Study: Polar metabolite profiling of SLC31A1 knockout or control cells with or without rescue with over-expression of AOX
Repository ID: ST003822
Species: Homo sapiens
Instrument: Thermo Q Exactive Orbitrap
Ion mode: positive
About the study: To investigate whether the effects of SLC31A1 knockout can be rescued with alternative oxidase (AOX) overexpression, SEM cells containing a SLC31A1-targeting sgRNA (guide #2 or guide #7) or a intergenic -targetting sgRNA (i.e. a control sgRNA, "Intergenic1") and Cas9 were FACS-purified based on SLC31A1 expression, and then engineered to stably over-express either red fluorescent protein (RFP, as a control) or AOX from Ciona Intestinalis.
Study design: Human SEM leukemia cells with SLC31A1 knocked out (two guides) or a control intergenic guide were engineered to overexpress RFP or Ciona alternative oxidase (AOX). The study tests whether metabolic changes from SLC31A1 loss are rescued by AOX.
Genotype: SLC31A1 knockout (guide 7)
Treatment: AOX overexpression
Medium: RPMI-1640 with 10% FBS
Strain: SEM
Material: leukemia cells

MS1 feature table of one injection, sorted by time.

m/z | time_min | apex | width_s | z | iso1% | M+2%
272.076 | 6.93 | 1.5e5 | 21 | - | - | -
341.097 | 6.93 | 1.3e5 | 28 | - | - | -
298.052 | 6.93 | 1.3e5 | 16 | - | - | -
538.004 | 6.93 | 1.3e5 | 15 | - | - | -
241.045 | 6.93 | 1.3e5 | 13 | - | - | -
277.055 | 6.93 | 1.3e5 | 19 | - | - | -
384.103 | 6.93 | 1.1e5 | 18 | - | - | -
288.071 | 6.93 | 1.1e5 | 9 | - | - | -
304.102 | 6.93 | 1.1e5 | 16 | - | - | -
441.059 | 6.93 | 1.1e5 | 13 | - | - | -
241.082 | 6.93 | 1.0e5 | 21 | - | - | -
412.143 | 6.93 | 9.8e4 | 7 | - | - | -
297.107 | 6.93 | 9.7e4 | 18 | - | - | -
259.056 | 6.93 | 9.3e4 | 15 | - | - | -
172.024 | 6.93 | 9.2e4 | 18 | - | - | -
158.045 | 6.93 | 8.8e4 | 18 | - | - | -
214.032 | 6.93 | 8.7e4 | 12 | - | - | -
373.074 | 6.93 | 8.5e4 | 24 | - | - | -
452.074 | 6.93 | 8.4e4 | 7 | - | - | -
410.128 | 6.93 | 8.3e4 | 10 | - | - | -
335.107 | 6.93 | 8.1e4 | 9 | - | - | -
379.085 | 6.93 | 7.2e4 | 12 | - | - | -
246.097 | 6.93 | 7.1e4 | 13 | - | - | -
353.097 | 6.93 | 6.9e4 | 19 | - | - | -
169.097 | 6.93 | 6.8e4 | 16 | - | - | -
160.097 | 6.93 | 6.1e4 | 28 | - | - | -
307.113 | 6.93 | 5.3e4 | 34 | - | - | -
116.065 | 6.95 | 3.4e5 | 16 | - | - | -
160.133 | 6.95 | 2.9e5 | 18 | - | - | -
463.088 | 6.95 | 2.2e5 | 16 | - | - | -
320.077 | 6.95 | 1.9e5 | 10 | - | - | -
339.128 | 6.95 | 1.5e5 | 27 | - | - | -
205.118 | 6.95 | 1.5e5 | 10 | - | - | -
313.102 | 6.95 | 1.4e5 | 21 | - | - | -
312.119 | 6.95 | 1.2e5 | 18 | - | - | -
356.107 | 6.95 | 1.0e5 | 13 | - | - | -
155.010 | 6.95 | 8.4e4 | 16 | - | - | -
268.093 | 6.95 | 6.7e4 | 16 | - | - | -
393.036 | 6.95 | 5.9e4 | 6 | - | - | -
255.061 | 6.95 | 5.1e4 | 9 | - | - | -
191.103 | 6.98 | 3.5e5 | 21 | - | - | -
302.097 | 6.98 | 2.8e5 | 18 | - | - | -
306.081 | 6.98 | 2.1e5 | 19 | - | - | -
385.086 | 6.98 | 1.9e5 | 18 | - | - | -
424.107 | 6.98 | 1.1e5 | 92 | - | - | -
409.084 | 6.98 | 1.1e5 | 16 | - | - | -
304.149 | 6.98 | 9.7e4 | 18 | - | - | -
316.101 | 6.98 | 8.6e4 | 70 | - | - | -
123.097 | 6.98 | 8.5e4 | 19 | - | - | -
426.123 | 6.98 | 7.7e4 | 7 | - | - | -
444.378 | 6.98 | 6.7e4 | 28 | - | - | -
136.039 | 6.98 | 6.6e4 | 19 | - | - | -
402.113 | 6.98 | 6.4e4 | 13 | - | - | -
275.123 | 6.98 | 6.1e4 | 22 | - | - | -
318.117 | 6.98 | 5.5e4 | 9 | - | - | -
116.037 | 7.00 | 3.4e5 | 9 | - | - | -
156.102 | 7.00 | 2.7e5 | 21 | - | - | -
167.154 | 7.00 | 1.8e5 | 386 | - | - | -
154.050 | 7.00 | 1.8e5 | 39 | - | - | -
404.117 | 7.00 | 1.0e5 | 12 | - | - | -
116.057 | 7.00 | 9.7e4 | 18 | - | - | -
327.069 | 7.00 | 8.6e4 | 19 | - | - | -
417.065 | 7.00 | 6.5e4 | 12 | - | - | -
349.123 | 7.00 | 6.5e4 | 10 | - | - | -
165.113 | 7.03 | 2.4e5 | 24 | - | - | -
217.118 | 7.03 | 1.6e5 | 24 | - | - | -
130.123 | 7.03 | 9.2e4 | 25 | - | - | -
273.108 | 7.03 | 7.0e4 | 67 | - | - | -
168.069 | 7.03 | 6.9e4 | 19 | - | - | -
461.358 | 7.05 | 1.4e5 | 92 | - | - | -
372.138 | 7.05 | 1.3e5 | 13 | - | - | -
121.087 | 7.05 | 9.3e4 | 10 | - | - | -
315.070 | 7.05 | 9.1e4 | 39 | - | - | -
648.190 | 7.05 | 7.7e4 | 13 | - | - | -
460.202 | 7.05 | 7.2e4 | 25 | - | - | -
413.065 | 7.05 | 6.9e4 | 13 | - | - | -
383.053 | 7.05 | 6.7e4 | 21 | - | - | -
390.119 | 7.08 | 4.2e5 | 33 | - | - | -
391.086 | 7.08 | 2.2e5 | 18 | - | - | -
246.145 | 7.08 | 1.1e5 | 21 | - | - | -
344.096 | 7.08 | 1.0e5 | 54 | - | - | -
208.075 | 7.08 | 9.9e4 | 31 | - | - | -
179.034 | 7.08 | 8.1e4 | 10 | - | - | -
436.107 | 7.08 | 7.6e4 | 28 | - | - | -
219.019 | 7.08 | 7.3e4 | 12 | - | - | -
163.075 | 7.08 | 7.2e4 | 15 | - | - | -
141.018 | 7.10 | 2.3e5 | 16 | - | - | -
176.092 | 7.10 | 2.1e5 | 24 | - | - | -
289.072 | 7.10 | 1.7e5 | 30 | - | - | -
233.066 | 7.10 | 1.6e5 | 10 | - | - | -
279.058 | 7.10 | 1.5e5 | 34 | - | - | -
116.079 | 7.10 | 1.3e5 | 22 | - | - | -
244.093 | 7.10 | 1.1e5 | 33 | - | - | -
322.102 | 7.10 | 1.1e5 | 51 | - | - | -
527.097 | 7.10 | 8.7e4 | 16 | - | - | -
490.155 | 7.10 | 8.5e4 | 13 | - | - | -
376.094 | 7.10 | 7.6e4 | 12 | - | - | -
179.081 | 7.10 | 6.6e4 | 30 | - | - | -
199.060 | 7.10 | 6.5e4 | 10 | - | - | -
290.087 | 7.10 | 6.2e4 | 12 | - | - | -
209.044 | 7.13 | 2.2e5 | 24 | - | - | -
380.090 | 7.13 | 1.5e5 | 97 | - | - | -
211.071 | 7.13 | 1.4e5 | 33 | - | - | -
332.144 | 7.13 | 1.2e5 | 92 | - | - | -
279.159 | 7.13 | 8.8e4 | 95 | - | - | -
181.050 | 7.13 | 8.0e4 | 12 | - | - | -
154.044 | 7.13 | 7.8e4 | 25 | - | - | -
328.113 | 7.13 | 6.8e4 | 46 | - | - | -
253.082 | 7.13 | 6.7e4 | 9 | - | - | -
71.012 | 7.13 | 5.5e4 | 9 | - | - | -
322.112 | 7.13 | 5.4e4 | 12 | - | - | -
116.103 | 7.15 | 2.5e5 | 12 | - | - | -
246.061 | 7.15 | 2.5e5 | 79 | - | - | -
152.047 | 7.15 | 2.1e5 | 68 | - | - | -
183.029 | 7.15 | 2.0e5 | 24 | - | - | -
116.084 | 7.15 | 1.3e5 | 13 | - | - | -
309.227 | 7.15 | 9.2e4 | 55 | - | - | -
238.092 | 7.15 | 8.7e4 | 28 | - | - | -
310.175 | 7.15 | 8.1e4 | 12 | - | - | -
114.055 | 7.15 | 7.8e4 | 67 | - | - | -
391.123 | 7.15 | 7.2e4 | 25 | - | - | -
138.091 | 7.15 | 6.7e4 | 16 | - | - | -
358.367 | 7.15 | 6.6e4 | 21 | - | - | -
113.023 | 7.17 | 1.5e5 | 22 | - | - | -
173.044 | 7.17 | 1.3e5 | 18 | - | - | -
286.061 | 7.17 | 1.3e5 | 22 | - | - | -
462.160 | 7.17 | 1.2e5 | 22 | - | - | -
399.069 | 7.17 | 9.6e4 | 13 | - | - | -
515.119 | 7.17 | 8.4e4 | 10 | - | - | -
533.131 | 7.17 | 7.3e4 | 18 | - | - | -
348.100 | 7.17 | 6.4e4 | 16 | - | - | -
75.055 | 7.17 | 6.1e4 | 12 | - | - | -
186.087 | 7.17 | 4.7e4 | 13 | - | - | -
308.133 | 7.20 | 3.8e5 | 34 | - | - | -
428.092 | 7.20 | 3.8e5 | 22 | 1 | 27 | -
555.110 | 7.20 | 1.4e5 | 18 | - | - | -
169.061 | 7.20 | 1.4e5 | 88 | - | - | -
155.034 | 7.20 | 1.1e5 | 24 | - | - | -
412.143 | 7.20 | 8.7e4 | 25 | - | - | -
117.077 | 7.20 | 7.3e4 | 12 | - | - | -
485.070 | 7.20 | 7.3e4 | 15 | - | - | -
326.084 | 7.20 | 7.2e4 | 10 | - | - | -
208.154 | 7.20 | 6.8e4 | 7 | - | - | -
499.067 | 7.20 | 6.7e4 | 15 | - | - | -
228.058 | 7.20 | 6.6e4 | 15 | - | - | -
147.076 | 7.20 | 6.3e4 | 36 | - | - | -
366.052 | 7.20 | 5.9e4 | 24 | - | - | -
130.159 | 7.22 | 2.7e5 | 63 | - | - | -
319.063 | 7.22 | 2.1e5 | 34 | - | - | -
389.122 | 7.22 | 1.2e5 | 28 | - | - | -
120.070 | 7.22 | 9.2e4 | 13 | - | - | -
389.031 | 7.22 | 9.1e4 | 30 | - | - | -
260.124 | 7.22 | 7.4e4 | 9 | - | - | -
141.139 | 7.22 | 7.4e4 | 10 | - | - | -
167.105 | 7.22 | 7.1e4 | 13 | - | - | -
256.082 | 7.25 | 3.0e5 | 16 | - | - | -
156.075 | 7.25 | 3.0e5 | 13 | - | - | -
119.049 | 7.25 | 2.1e5 | 15 | - | - | -
213.123 | 7.25 | 1.4e5 | 67 | - | - | -
194.092 | 7.25 | 1.1e5 | 48 | - | - | -
149.044 | 7.25 | 9.4e4 | 25 | - | - | -
205.097 | 7.25 | 9.1e4 | 25 | - | - | -
367.048 | 7.27 | 1.8e5 | 31 | - | - | -
173.081 | 7.27 | 1.5e5 | 15 | - | - | -
189.123 | 7.27 | 1.5e5 | 13 | - | - | -
150.102 | 7.27 | 1.4e5 | 18 | - | - | -
301.031 | 7.27 | 9.3e4 | 19 | - | - | -
371.107 | 7.27 | 6.5e4 | 13 | - | - | -
133.069 | 7.27 | 5.8e4 | 15 | - | - | -
84.064 | 7.27 | 5.7e4 | 16 | - | - | -
194.113 | 7.27 | 5.4e4 | 9 | - | - | -
190.035 | 7.30 | 3.1e5 | 46 | - | - | -
230.066 | 7.30 | 2.9e5 | 113 | - | - | -
208.045 | 7.30 | 2.3e5 | 61 | - | - | -
123.079 | 7.30 | 2.2e5 | 22 | - | - | -
147.044 | 7.30 | 1.9e5 | 18 | - | - | -
148.087 | 7.30 | 1.3e5 | 24 | - | - | -
144.096 | 7.30 | 1.0e5 | 19 | - | - | -
118.065 | 7.30 | 8.8e4 | 13 | - | - | -
129.092 | 7.30 | 7.4e4 | 7 | - | - | -
466.154 | 7.30 | 6.5e4 | 12 | - | - | -
133.032 | 7.30 | 6.3e4 | 9 | - | - | -
786.158 | 7.32 | 1.7e5 | 15 | - | - | -
347.096 | 7.35 | 3.4e5 | 57 | - | - | -
128.071 | 7.35 | 3.0e5 | 16 | - | - | -
137.079 | 7.35 | 1.4e5 | 16 | - | - | -
318.117 | 7.35 | 1.0e5 | 31 | - | - | -
144.029 | 7.35 | 8.8e4 | 36 | - | - | -
302.134 | 7.35 | 5.6e4 | 28 | - | - | -
201.051 | 7.37 | 3.0e5 | 22 | - | - | -
116.067 | 7.37 | 2.4e5 | 10 | - | - | -
153.066 | 7.37 | 1.9e5 | 28 | - | - | -
146.081 | 7.37 | 1.7e5 | 55 | - | - | -
229.155 | 7.37 | 1.3e5 | 18 | - | - | -
319.075 | 7.37 | 9.7e4 | 24 | - | - | -
303.118 | 7.37 | 9.6e4 | 95 | - | - | -
168.069 | 7.37 | 6.5e4 | 33 | - | - | -
143.154 | 7.40 | 5.4e4 | 30 | - | - | -
230.027 | 7.42 | 4.2e5 | 42 | - | - | -
333.128 | 7.42 | 2.3e5 | 82 | - | - | -
